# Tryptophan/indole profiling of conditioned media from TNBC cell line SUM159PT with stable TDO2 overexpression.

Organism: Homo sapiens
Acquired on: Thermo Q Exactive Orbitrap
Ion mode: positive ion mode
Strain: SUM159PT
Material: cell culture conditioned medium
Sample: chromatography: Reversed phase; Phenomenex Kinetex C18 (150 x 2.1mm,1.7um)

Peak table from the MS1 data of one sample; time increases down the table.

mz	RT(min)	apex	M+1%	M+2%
171.138	1.73	2.2e5	-	-
340.761	1.73	2.1e5	-	-
189.148	1.73	1.2e5	-	-
158.118	1.73	9.8e4	-	-
272.131	1.73	9.7e4	-	-
150.128	1.73	9.5e4	-	-
611.196	1.73	9.2e4	-	-
211.132	1.73	5.8e4	-	-
165.091	1.73	5.6e4	-	-
129.091	1.73	3.5e4	-	-
210.110	1.74	6.0e5	-	-
277.118	1.74	5.7e5	-	-
316.129	1.74	5.3e5	-	-
113.017	1.74	4.9e5	-	-
188.128	1.74	4.6e5	-	-
102.535	1.74	3.2e5	-	-
142.123	1.74	2.8e5	-	-
679.511	1.74	1.7e5	-	-
396.801	1.74	1.6e5	-	-
183.102	1.74	1.5e5	-	-
153.091	1.74	1.2e5	-	-
149.117	1.74	1.1e5	-	-
73.065	1.74	8.0e4	-	-
127.075	1.74	7.4e4	-	-
239.175	1.74	6.5e4	-	-
114.558	1.74	5.9e4	-	-
125.060	1.74	5.8e4	-	-
111.016	1.74	5.4e4	-	-
119.014	1.74	4.9e4	-	-
91.006	1.74	4.8e4	-	-
181.086	1.74	4.7e4	-	-
102.509	1.74	4.3e4	-	-
111.080	1.74	3.5e4	-	-
88.039	1.74	3.1e4	-	-
118.065	1.74	5.8e5	-	-
331.138	1.74	1.5e5	-	-
237.169	1.74	1.3e5	-	-
374.171	1.74	1.3e5	-	-
212.164	1.74	8.3e4	-	-
113.096	1.74	8.3e4	-	-
211.169	1.74	7.2e4	-	-
203.091	1.74	6.4e4	-	-
185.081	1.74	6.3e4	-	-
199.096	1.74	4.5e4	-	-
116.524	1.74	4.4e4	-	-
162.055	1.74	3.9e4	-	-
213.141	1.75	4.6e5	-	-
212.143	1.75	4.2e5	-	-
97.991	1.75	4.0e5	-	-
171.099	1.75	2.8e5	-	-
182.190	1.75	1.7e5	-	-
185.165	1.75	1.5e5	-	-
160.984	1.75	1.2e5	-	-
174.957	1.75	8.3e4	-	-
194.118	1.75	7.4e4	-	-
273.130	1.75	6.9e4	-	-
150.996	1.75	4.4e4	-	-
241.104	1.75	4.2e4	-	-
267.120	1.75	4.2e4	-	-
140.021	1.75	4.1e4	-	-
166.991	1.75	3.4e4	-	-
362.253	1.75	4.8e5	19	-
245.138	1.75	4.3e5	-	-
218.211	1.75	3.0e5	-	-
223.045	1.75	2.7e5	-	-
285.130	1.75	2.2e5	-	-
227.127	1.75	2.1e5	-	-
132.035	1.75	1.3e5	-	-
123.117	1.75	1.1e5	-	-
261.126	1.75	1.0e5	-	-
169.086	1.75	8.8e4	-	-
384.235	1.75	7.9e4	-	-
123.080	1.75	7.7e4	-	-
123.049	1.75	7.3e4	-	-
209.078	1.75	7.1e4	-	-
157.086	1.75	6.9e4	-	-
295.115	1.75	6.6e4	-	-
290.159	1.75	6.5e4	-	-
262.180	1.75	6.2e4	-	-
344.243	1.75	5.9e4	-	-
196.206	1.75	5.6e4	-	-
184.169	1.75	4.3e4	-	-
194.081	1.76	4.5e5	-	-
110.522	1.76	3.2e5	-	-
95.044	1.76	1.8e5	-	-
204.123	1.76	1.1e5	-	-
255.120	1.76	9.9e4	-	-
169.122	1.76	9.6e4	-	-
104.030	1.76	9.4e4	-	-
187.097	1.76	7.5e4	-	-
316.175	1.77	4.7e5	14	-
619.272	1.77	3.2e5	-	-
147.065	1.77	2.3e5	-	-
91.505	1.77	1.9e5	-	-
189.565	1.77	1.8e5	-	-
119.085	1.77	1.8e5	-	-
287.232	1.77	1.5e5	-	-
344.206	1.77	1.4e5	-	-
107.085	1.77	1.2e5	-	-
210.078	1.77	1.2e5	-	-
184.133	1.77	1.1e5	-	-
337.104	1.77	1.0e5	-	-
257.167	1.77	9.6e4	-	-
132.081	1.77	9.5e4	-	-
219.064	1.77	9.0e4	-	-
112.518	1.77	8.8e4	-	-
318.227	1.77	8.5e4	-	-
91.054	1.77	8.1e4	-	-
198.551	1.77	7.0e4	-	-
218.064	1.77	6.8e4	-	-
252.120	1.77	6.4e4	-	-
197.551	1.77	6.1e4	-	-
202.143	1.77	5.8e4	-	-
85.028	1.77	5.7e4	-	-
181.576	1.77	5.3e4	-	-
385.146	1.77	4.5e4	-	-
230.138	1.77	3.9e4	-	-
199.133	1.77	3.6e4	-	-
145.050	1.77	3.4e4	-	-
260.149	1.77	3.2e4	-	-
671.258	1.77	3.2e4	-	-
129.055	1.77	2.4e5	-	-
156.081	1.77	1.7e5	-	-
355.136	1.77	1.3e5	-	-
262.021	1.77	1.3e5	-	-
120.056	1.77	1.3e5	-	-
227.154	1.77	1.3e5	-	-
281.138	1.77	1.2e5	-	-
315.143	1.77	1.0e5	-	-
211.144	1.77	9.6e4	-	-
176.107	1.77	7.5e4	-	-
141.055	1.77	7.1e4	-	-
350.180	1.77	7.1e4	-	-
260.021	1.77	6.5e4	-	-
680.245	1.77	5.7e4	56	-
183.086	1.77	5.1e4	-	-
345.154	1.77	4.2e4	-	-
159.989	1.77	3.6e4	-	-
124.956	1.77	3.0e4	-	-
173.117	1.78	9.9e4	-	-
99.014	1.78	5.2e4	-	-
134.530	1.78	4.2e4	-	-
90.507	1.78	6.1e5	-	-
109.522	1.78	4.8e5	-	-
109.022	1.78	2.8e5	-	-
112.519	1.78	2.6e5	-	-
109.101	1.78	2.3e5	-	-
127.112	1.78	1.7e5	-	-
217.191	1.78	8.9e4	-	-
158.190	1.78	8.0e4	-	-
208.039	1.78	7.8e4	-	-
115.075	1.78	7.1e4	-	-
288.216	1.78	6.5e4	-	-
115.015	1.78	5.9e4	-	-
185.153	1.78	5.2e4	-	-
381.175	1.78	4.5e4	-	-
231.122	1.78	4.4e4	-	-
162.984	1.78	4.3e4	-	-
195.020	1.78	3.8e4	-	-
92.503	1.78	3.8e4	-	-
193.122	1.78	3.7e4	-	-
283.153	1.78	3.2e4	-	-
116.015	1.78	3.1e4	-	-
68.993	1.78	2.9e4	-	-
90.008	1.78	2.8e4	-	-
100.957	1.78	2.7e4	-	-
136.112	1.78	2.5e4	-	-
103.507	1.78	2.4e4	-	-
234.170	1.78	2.3e4	-	-
111.519	1.79	5.5e5	-	-
184.985	1.79	3.9e5	-	-
89.507	1.79	3.8e5	-	-
110.522	1.79	3.5e5	-	-
198.017	1.79	2.6e5	-	-
223.988	1.79	2.1e5	-	-
153.993	1.79	1.8e5	-	-
164.067	1.79	1.8e5	-	-
114.017	1.79	1.7e5	-	-
200.012	1.79	1.3e5	-	-
152.995	1.79	1.3e5	-	-
195.993	1.79	1.2e5	-	-
157.988	1.79	1.2e5	-	-
359.169	1.79	1.2e5	-	-
226.012	1.79	1.1e5	-	-
180.044	1.79	1.1e5	-	-
130.522	1.79	1.1e5	-	-
399.162	1.79	1.0e5	-	-
143.981	1.79	9.6e4	-	-
69.045	1.79	8.6e4	-	-
199.015	1.79	8.1e4	-	-
287.146	1.79	7.9e4	-	-
178.991	1.79	7.8e4	-	-
213.112	1.79	7.7e4	-	-
108.023	1.79	6.6e4	-	-
98.961	1.79	6.4e4	-	-
295.151	1.79	5.3e4	-	-
140.986	1.79	5.2e4	-	-
124.041	1.79	5.1e4	-	-
151.075	1.79	5.1e4	-	-
113.518	1.79	5.0e4	-	-
